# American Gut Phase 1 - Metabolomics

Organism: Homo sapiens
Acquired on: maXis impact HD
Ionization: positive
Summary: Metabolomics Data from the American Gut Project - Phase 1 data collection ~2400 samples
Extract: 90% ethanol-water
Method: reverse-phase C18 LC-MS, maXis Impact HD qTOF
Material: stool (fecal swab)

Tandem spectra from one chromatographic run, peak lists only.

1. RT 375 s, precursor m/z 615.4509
peak_mz: [89.058, 133.084, 227.200, 228.203, 597.421, 598.424, 615.451]
I: [45, 44, 999, 145, 155, 49, 170]

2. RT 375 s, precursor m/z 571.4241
peak_mz: [89.058, 133.085, 227.200, 228.203, 553.395, 554.398, 571.425]
I: [36, 39, 999, 156, 138, 41, 89]

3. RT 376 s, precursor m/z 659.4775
peak_mz: [89.058, 133.085, 227.200, 228.203, 641.448, 642.452, 659.479]
I: [50, 51, 999, 156, 92, 32, 149]

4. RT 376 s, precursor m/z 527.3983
peak_mz: [89.059, 227.200, 228.203, 509.368, 510.371, 527.397]
I: [31, 999, 143, 139, 40, 44]

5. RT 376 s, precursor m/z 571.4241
peak_mz: [89.058, 133.084, 227.200, 228.203, 553.395, 554.398, 571.425]
I: [34, 39, 999, 148, 180, 56, 115]

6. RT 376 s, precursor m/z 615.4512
peak_mz: [89.058, 133.085, 227.200, 228.203, 597.422, 598.426, 615.452]
I: [43, 48, 999, 153, 110, 39, 116]

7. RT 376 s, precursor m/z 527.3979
peak_mz: [133.085, 227.200, 228.203, 509.369, 510.372, 527.398]
I: [30, 999, 147, 136, 43, 43]

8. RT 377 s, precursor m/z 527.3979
peak_mz: [133.085, 227.200, 228.203, 509.368, 510.371, 527.397]
I: [31, 999, 148, 136, 41, 45]

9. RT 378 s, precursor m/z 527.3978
peak_mz: [227.200, 228.203, 509.369, 510.371, 527.398]
I: [999, 141, 150, 47, 49]

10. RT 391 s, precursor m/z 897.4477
peak_mz: [537.321, 597.339, 657.363, 717.393, 777.405, 837.433, 838.431, 893.454, 893.580, 894.454, 894.573, 895.465, 895.572, 897.448]
I: [60, 65, 94, 77, 92, 153, 82, 59, 125, 62, 71, 486, 62, 999]

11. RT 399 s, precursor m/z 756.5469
peak_mz: [89.057, 133.083, 177.112, 183.137, 199.132, 227.201, 307.262, 308.266, 325.273, 326.276, 693.382, 753.405, 754.407, 756.547]
I: [124, 174, 82, 106, 139, 74, 428, 118, 790, 278, 92, 430, 298, 999]

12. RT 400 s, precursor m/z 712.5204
peak_mz: [89.059, 133.084, 177.111, 183.137, 199.133, 227.200, 245.224, 307.263, 309.278, 325.273, 326.277, 677.482, 709.399, 712.521]
I: [259, 179, 138, 133, 139, 254, 95, 666, 74, 884, 186, 71, 64, 999]

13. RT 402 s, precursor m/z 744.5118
peak_mz: [87.043, 133.085, 145.102, 199.166, 227.200, 228.203, 744.510]
I: [158, 66, 41, 31, 999, 98, 548]

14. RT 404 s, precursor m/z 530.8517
peak_mz: [89.058, 133.084, 177.110, 255.231, 256.234, 522.346, 522.838, 529.335, 530.847]
I: [103, 108, 56, 999, 200, 51, 36, 125, 94]

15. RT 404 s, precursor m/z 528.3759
peak_mz: [85.100, 89.057, 133.085, 177.112, 227.202, 255.232, 256.234, 519.859, 522.344, 526.430, 528.383]
I: [34, 75, 61, 60, 42, 999, 137, 31, 36, 42, 41]

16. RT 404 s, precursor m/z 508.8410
peak_mz: [89.059, 133.084, 177.111, 255.232, 256.235, 507.293, 508.841]
I: [104, 154, 67, 999, 160, 84, 41]

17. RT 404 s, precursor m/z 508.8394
peak_mz: [89.058, 133.085, 177.110, 211.204, 221.140, 255.231, 256.233, 500.327, 507.295, 508.838]
I: [109, 117, 64, 39, 39, 999, 188, 39, 42, 43]

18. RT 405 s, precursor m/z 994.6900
peak_mz: [89.058, 133.084, 177.111, 255.232, 256.236, 994.693]
I: [98, 101, 43, 999, 259, 439]

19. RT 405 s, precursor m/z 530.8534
peak_mz: [89.059, 133.085, 177.111, 221.138, 255.232, 256.234, 519.862, 522.341, 529.332, 530.855]
I: [114, 79, 48, 34, 999, 136, 41, 32, 40, 53]

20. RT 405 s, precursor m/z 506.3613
peak_mz: [89.059, 109.103, 133.084, 177.111, 211.206, 221.139, 255.231, 256.233, 500.325]
I: [105, 38, 89, 36, 51, 33, 999, 140, 42]

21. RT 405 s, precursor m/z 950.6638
peak_mz: [89.058, 133.085, 177.111, 255.231, 256.234, 950.664]
I: [71, 63, 36, 999, 156, 702]

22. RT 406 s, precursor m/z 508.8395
peak_mz: [89.058, 133.084, 177.111, 211.205, 227.200, 255.231, 256.234, 500.325, 508.844]
I: [107, 75, 52, 44, 73, 999, 183, 59, 35]

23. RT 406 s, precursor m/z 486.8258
peak_mz: [89.058, 133.085, 177.111, 211.204, 255.231, 256.234, 478.314, 485.309]
I: [77, 81, 47, 59, 999, 199, 32, 87]

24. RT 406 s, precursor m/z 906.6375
peak_mz: [89.058, 133.085, 177.110, 255.231, 256.235, 906.637]
I: [60, 93, 36, 999, 157, 753]

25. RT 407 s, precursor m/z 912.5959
peak_mz: [89.058, 133.082, 255.231, 256.235, 257.236, 683.380, 908.646, 909.459, 909.645, 910.458, 910.630, 912.596]
I: [17, 14, 173, 131, 37, 14, 129, 25, 42, 17, 13, 999]

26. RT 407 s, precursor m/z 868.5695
peak_mz: [133.085, 255.231, 256.234, 257.238, 639.358, 864.617, 865.620, 866.623, 868.571]
I: [15, 104, 81, 33, 20, 68, 36, 12, 999]

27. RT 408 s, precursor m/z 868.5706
peak_mz: [89.059, 133.085, 255.231, 256.235, 257.237, 639.354, 864.617, 865.619, 868.570]
I: [15, 18, 123, 86, 36, 25, 74, 40, 999]

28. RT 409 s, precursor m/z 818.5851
peak_mz: [89.058, 133.085, 177.112, 255.231, 256.235, 801.558, 818.585]
I: [57, 67, 30, 999, 160, 53, 756]

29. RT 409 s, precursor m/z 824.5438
peak_mz: [133.085, 255.231, 256.235, 257.238, 595.330, 820.592, 821.595, 824.544]
I: [13, 79, 72, 26, 24, 56, 25, 999]

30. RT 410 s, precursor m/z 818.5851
peak_mz: [89.058, 133.085, 177.111, 255.232, 256.235, 801.558, 818.586]
I: [57, 74, 30, 999, 173, 59, 817]

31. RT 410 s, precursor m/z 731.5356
peak_mz: [89.058, 133.085, 255.231, 256.235, 713.506, 731.536]
I: [46, 55, 999, 173, 64, 171]

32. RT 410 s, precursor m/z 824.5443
peak_mz: [255.231, 256.236, 257.237, 595.330, 820.593, 821.592, 824.544]
I: [86, 63, 23, 20, 76, 34, 999]

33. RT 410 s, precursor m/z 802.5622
peak_mz: [89.058, 133.085, 177.111, 255.231, 256.235, 802.564]
I: [51, 70, 42, 999, 168, 65]

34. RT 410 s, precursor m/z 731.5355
peak_mz: [89.058, 133.085, 255.231, 256.235, 713.505, 714.509, 731.536]
I: [49, 59, 999, 177, 95, 31, 275]

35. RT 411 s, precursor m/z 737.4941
peak_mz: [735.488, 737.493]
I: [999, 104]

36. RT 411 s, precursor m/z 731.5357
peak_mz: [89.058, 133.085, 255.231, 256.234, 713.505, 714.508, 731.535]
I: [48, 55, 999, 172, 98, 36, 260]

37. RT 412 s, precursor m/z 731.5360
peak_mz: [89.059, 133.085, 255.231, 256.235, 713.507, 731.536]
I: [50, 55, 999, 171, 57, 163]

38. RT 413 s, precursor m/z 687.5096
peak_mz: [89.058, 133.085, 255.231, 256.235, 669.480, 670.481, 687.509]
I: [40, 49, 999, 170, 120, 42, 240]

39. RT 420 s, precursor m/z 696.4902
peak_mz: [89.058, 197.118, 199.132, 215.127, 216.130, 227.200, 228.203, 259.153, 303.179, 575.352, 635.381, 693.412, 693.471, 696.491]
I: [41, 56, 56, 703, 78, 999, 175, 75, 77, 42, 51, 58, 47, 767]

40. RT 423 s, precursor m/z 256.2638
peak_mz: [83.085, 88.071, 99.114, 116.108, 137.964, 158.157, 172.168, 173.166, 184.067, 191.025, 238.110, 239.113, 239.160, 256.264]
I: [18, 43, 18, 28, 22, 23, 21, 20, 33, 20, 21, 19, 18, 999]

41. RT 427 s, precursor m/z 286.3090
peak_mz: [109.100, 113.073, 179.173, 199.132, 230.211, 251.201, 261.908, 284.332, 284.772, 286.311]
I: [50, 87, 50, 158, 53, 64, 48, 57, 115, 999]

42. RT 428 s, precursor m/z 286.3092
peak_mz: [81.068, 109.096, 136.074, 147.041, 199.141, 255.054, 268.298, 286.311]
I: [140, 93, 56, 50, 52, 65, 90, 999]

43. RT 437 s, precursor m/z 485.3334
peak_mz: [99.078, 111.072, 123.114, 179.178, 202.114, 227.201, 243.122, 243.199, 245.227, 275.197, 277.216, 315.243, 371.226, 427.356]
I: [595, 452, 381, 428, 440, 999, 440, 476, 381, 381, 547, 333, 381, 345]

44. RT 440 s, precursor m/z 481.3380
peak_mz: [85.102, 89.059, 97.100, 124.084, 133.085, 175.094, 177.112, 199.129, 221.136, 227.204, 239.236, 283.262, 284.266, 479.335]
I: [41, 191, 50, 47, 247, 37, 160, 53, 69, 57, 35, 999, 242, 250]

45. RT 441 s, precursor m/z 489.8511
peak_mz: [89.059, 133.084, 171.136, 221.142, 237.223, 239.232, 283.262, 284.265, 487.330, 488.298]
I: [95, 127, 120, 38, 30, 35, 999, 197, 34, 66]

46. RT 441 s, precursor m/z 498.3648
peak_mz: [89.057, 133.084, 144.078, 177.113, 188.099, 239.235, 283.262, 284.266, 489.846]
I: [59, 46, 37, 54, 32, 43, 999, 115, 33]

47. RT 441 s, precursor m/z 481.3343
peak_mz: [89.058, 133.085, 177.111, 221.137, 239.237, 283.262, 284.266, 479.336]
I: [168, 179, 109, 31, 40, 999, 214, 35]

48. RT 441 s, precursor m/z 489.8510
peak_mz: [89.058, 90.061, 95.086, 133.085, 171.136, 175.091, 177.110, 188.104, 221.137, 239.236, 283.263, 284.266, 487.325, 488.302]
I: [130, 31, 41, 171, 36, 34, 74, 46, 37, 64, 999, 162, 30, 35]

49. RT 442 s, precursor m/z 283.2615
peak_mz: [81.068, 83.088, 84.088, 95.085, 97.100, 109.105, 111.117, 121.103, 123.117, 125.129, 221.224, 245.225, 246.228, 283.263]
I: [92, 55, 57, 90, 70, 60, 130, 90, 88, 82, 62, 65, 123, 999]

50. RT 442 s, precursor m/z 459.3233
peak_mz: [89.059, 133.085, 177.114, 221.141, 239.237, 283.263, 284.265, 457.349]
I: [266, 258, 123, 38, 42, 999, 130, 63]

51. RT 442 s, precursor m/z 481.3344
peak_mz: [89.058, 95.086, 133.085, 177.110, 221.138, 239.237, 283.263, 284.265, 479.334]
I: [152, 30, 208, 72, 47, 76, 999, 177, 42]

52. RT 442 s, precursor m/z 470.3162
peak_mz: [83.084, 89.058, 133.086, 177.111, 188.105, 210.114, 239.241, 283.263, 284.267, 467.325, 470.314]
I: [48, 115, 103, 42, 54, 32, 47, 999, 218, 31, 132]

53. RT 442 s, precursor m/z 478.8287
peak_mz: [89.058, 133.083, 177.109, 239.238, 283.263, 284.264]
I: [180, 97, 80, 46, 999, 129]

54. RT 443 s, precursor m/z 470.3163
peak_mz: [83.084, 89.058, 95.084, 133.086, 144.077, 166.093, 177.114, 188.069, 221.143, 239.234, 283.262, 284.266, 309.190, 470.319]
I: [36, 107, 38, 85, 44, 46, 69, 99, 56, 74, 999, 322, 40, 98]

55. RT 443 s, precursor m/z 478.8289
peak_mz: [89.059, 98.983, 133.083, 177.105, 221.138, 239.239, 240.245, 265.166, 283.262, 284.265, 285.272, 470.316]
I: [185, 38, 105, 43, 46, 36, 30, 41, 999, 108, 32, 89]

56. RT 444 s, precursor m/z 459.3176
peak_mz: [89.057, 133.084, 149.095, 165.091, 177.111, 239.237, 283.174, 283.262, 284.268, 443.358, 456.788, 457.351]
I: [137, 190, 127, 44, 113, 38, 31, 999, 120, 59, 31, 33]

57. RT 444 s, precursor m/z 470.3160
peak_mz: [83.083, 89.060, 95.082, 133.085, 166.092, 177.108, 188.070, 205.097, 231.280, 239.233, 260.152, 283.218, 283.261, 284.262]
I: [53, 145, 44, 125, 100, 41, 125, 215, 48, 110, 47, 49, 999, 311]

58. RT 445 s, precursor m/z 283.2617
peak_mz: [97.062, 97.099, 98.101, 99.084, 140.148, 147.111, 151.100, 169.117, 180.175, 183.075, 246.229, 266.137, 266.264, 283.263]
I: [53, 68, 55, 154, 68, 55, 72, 50, 53, 75, 103, 66, 94, 999]

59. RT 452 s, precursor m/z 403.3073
peak_mz: [120.079, 137.062, 166.085, 177.089, 256.234, 283.262, 284.265]
I: [107, 54, 87, 48, 43, 999, 160]

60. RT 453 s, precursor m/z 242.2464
peak_mz: [78.949, 83.084, 119.950, 154.178, 197.194, 242.248]
I: [85, 149, 85, 111, 108, 999]

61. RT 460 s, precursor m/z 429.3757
peak_mz: [120.079, 149.095, 150.099, 165.089, 166.085, 167.089, 178.931, 283.264, 309.286, 310.276, 311.207, 411.359, 427.298, 427.346]
I: [826, 999, 114, 89, 790, 73, 79, 579, 87, 128, 77, 225, 173, 201]

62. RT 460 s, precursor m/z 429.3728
peak_mz: [105.068, 120.079, 149.065, 149.094, 150.097, 165.093, 166.085, 167.088, 177.089, 283.264, 309.278, 413.372, 427.300, 429.373]
I: [68, 777, 51, 999, 113, 80, 664, 93, 50, 188, 95, 51, 156, 68]

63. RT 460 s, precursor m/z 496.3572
peak_mz: [89.060, 133.085, 283.263, 284.266, 477.377, 478.383]
I: [46, 78, 999, 178, 145, 56]

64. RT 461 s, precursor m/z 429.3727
peak_mz: [83.082, 95.083, 120.080, 149.095, 150.097, 165.091, 166.083, 167.092, 283.263, 309.286, 411.355, 427.296, 427.353, 429.371]
I: [80, 76, 763, 999, 177, 106, 699, 139, 333, 96, 118, 147, 77, 183]

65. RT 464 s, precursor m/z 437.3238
peak_mz: [89.057, 98.983, 111.072, 133.101, 135.936, 227.199, 311.287, 355.873, 363.158, 396.224, 399.306, 435.307, 435.339, 437.324]
I: [6, 122, 7, 6, 7, 10, 7, 7, 8, 6, 8, 7, 6, 999]

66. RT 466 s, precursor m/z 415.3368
peak_mz: [133.089, 134.085, 135.119, 161.132, 165.088, 215.140, 247.235, 297.282, 309.277, 310.282, 311.285, 363.304, 413.309, 413.344]
I: [64, 87, 80, 78, 252, 64, 87, 116, 999, 180, 82, 80, 87, 131]

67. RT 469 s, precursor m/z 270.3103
peak_mz: [85.102, 123.120, 156.079, 270.313]
I: [61, 39, 53, 999]

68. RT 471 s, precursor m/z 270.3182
peak_mz: [85.099, 97.080, 175.154, 228.126, 256.971, 270.315]
I: [117, 110, 85, 77, 45, 999]

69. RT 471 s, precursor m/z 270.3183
peak_mz: [107.086, 172.094, 187.178, 248.013]
I: [552, 973, 999, 631]

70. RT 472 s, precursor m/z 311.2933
peak_mz: [81.070, 86.094, 103.077, 153.163, 173.138, 175.090, 179.028, 270.278, 270.322, 270.712, 271.261, 274.088, 309.267, 311.295]
I: [59, 53, 77, 61, 65, 51, 47, 73, 81, 51, 79, 61, 47, 999]

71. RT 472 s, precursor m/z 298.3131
peak_mz: [95.086, 119.082, 135.116, 154.081, 175.146, 204.865, 228.225, 235.248, 256.261, 257.265, 258.271, 279.225, 281.245, 298.313]
I: [144, 70, 77, 101, 89, 86, 123, 74, 999, 83, 80, 156, 67, 760]

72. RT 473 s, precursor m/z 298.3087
peak_mz: [83.084, 97.103, 101.059, 102.987, 109.103, 117.071, 155.140, 179.181, 238.252, 256.263, 257.268, 258.272, 296.291, 298.311]
I: [62, 65, 47, 42, 65, 41, 49, 67, 41, 999, 423, 93, 69, 756]

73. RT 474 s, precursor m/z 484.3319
peak_mz: [97.099, 111.077, 123.101, 171.135, 227.195, 249.258, 270.112, 311.295, 312.300, 343.245, 465.284, 481.321, 481.355, 482.339]
I: [49, 57, 48, 143, 61, 45, 55, 999, 123, 53, 48, 53, 79, 53]

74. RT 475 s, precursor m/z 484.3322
peak_mz: [89.058, 99.120, 133.086, 166.089, 227.203, 267.264, 311.293, 312.299, 481.259]
I: [125, 33, 113, 72, 50, 31, 999, 248, 43]

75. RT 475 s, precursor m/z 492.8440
peak_mz: [89.058, 133.085, 155.098, 171.139, 177.111, 221.136, 267.268, 297.278, 311.294, 312.298]
I: [156, 143, 49, 58, 96, 91, 31, 30, 999, 245]

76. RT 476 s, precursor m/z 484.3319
peak_mz: [89.057, 95.084, 133.085, 166.090, 177.110, 227.200, 232.126, 267.274, 311.294, 312.299, 377.210, 464.407, 481.352]
I: [110, 78, 73, 59, 72, 46, 38, 38, 999, 184, 36, 43, 44]

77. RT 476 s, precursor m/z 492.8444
peak_mz: [89.058, 133.085, 175.100, 177.114, 221.133, 267.270, 297.277, 311.294, 312.297]
I: [154, 173, 35, 46, 40, 60, 31, 999, 228]

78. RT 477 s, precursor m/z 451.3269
peak_mz: [89.058, 95.083, 133.085, 171.132, 177.111, 183.173, 227.203, 311.294, 312.296]
I: [164, 59, 342, 44, 61, 31, 59, 999, 140]

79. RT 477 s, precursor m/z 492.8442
peak_mz: [89.060, 95.084, 133.082, 171.138, 177.112, 185.132, 267.277, 283.246, 297.289, 311.296, 312.296, 333.100, 351.204, 490.449]
I: [271, 48, 117, 41, 102, 49, 44, 39, 41, 999, 216, 40, 42, 61]

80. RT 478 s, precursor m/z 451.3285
peak_mz: [89.058, 95.087, 131.070, 133.085, 171.137, 177.112, 178.113, 221.138, 311.294, 312.300, 397.247]
I: [263, 44, 43, 275, 52, 127, 38, 56, 999, 180, 40]

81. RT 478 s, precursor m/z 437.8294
peak_mz: [85.098, 89.058, 98.982, 133.082, 175.088, 193.112, 229.152, 239.241, 311.297, 312.294, 317.321, 400.088, 419.323, 419.379]
I: [85, 83, 999, 155, 93, 96, 75, 120, 302, 83, 75, 99, 77, 174]

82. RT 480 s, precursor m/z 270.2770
peak_mz: [85.101, 95.085, 141.168, 143.078, 169.098, 169.160, 270.280]
I: [104, 50, 50, 50, 54, 63, 999]

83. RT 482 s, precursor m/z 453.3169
peak_mz: [133.082, 179.146, 196.920, 227.193, 274.204, 288.066, 289.069, 311.296, 327.207, 328.138, 364.370, 365.214, 410.246, 453.321]
I: [50, 61, 49, 40, 49, 44, 43, 170, 50, 49, 46, 38, 36, 999]

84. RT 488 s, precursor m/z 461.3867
peak_mz: [100.082, 114.060, 121.096, 177.113, 190.102, 223.066, 283.265, 311.292, 312.298, 329.173, 335.937, 419.091, 441.340, 459.342]
I: [45, 49, 50, 43, 71, 45, 59, 999, 144, 45, 62, 43, 42, 43]

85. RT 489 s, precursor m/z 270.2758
peak_mz: [83.084, 84.072, 85.100, 153.122, 270.277]
I: [65, 57, 62, 84, 999]

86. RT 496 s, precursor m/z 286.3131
peak_mz: [284.300, 286.311]
I: [61, 999]

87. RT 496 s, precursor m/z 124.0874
peak_mz: [123.091, 123.116, 123.974, 124.034, 124.085]
I: [54, 101, 63, 43, 999]

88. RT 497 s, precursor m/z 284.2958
peak_mz: [149.129, 167.158, 177.163, 179.101, 185.152, 242.282, 244.287, 247.145, 247.240, 284.295]
I: [110, 89, 110, 58, 61, 55, 98, 79, 70, 999]

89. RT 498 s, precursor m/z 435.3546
peak_mz: [98.983, 99.114, 100.984, 133.083, 137.126, 165.089, 170.079, 199.015, 200.991, 299.076, 311.289, 312.295, 418.350, 433.298]
I: [999, 50, 44, 40, 51, 41, 53, 43, 46, 47, 111, 138, 41, 78]

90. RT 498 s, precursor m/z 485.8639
peak_mz: [134.087, 215.178, 227.201, 291.309, 313.280, 330.325, 337.312, 351.325, 465.282, 470.406, 483.287, 483.366]
I: [31, 32, 36, 37, 35, 34, 34, 56, 32, 38, 47, 999]

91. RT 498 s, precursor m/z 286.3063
peak_mz: [85.102, 123.077, 159.116, 171.102, 188.890, 248.252, 266.256, 284.291]
I: [103, 145, 75, 117, 131, 93, 149, 999]
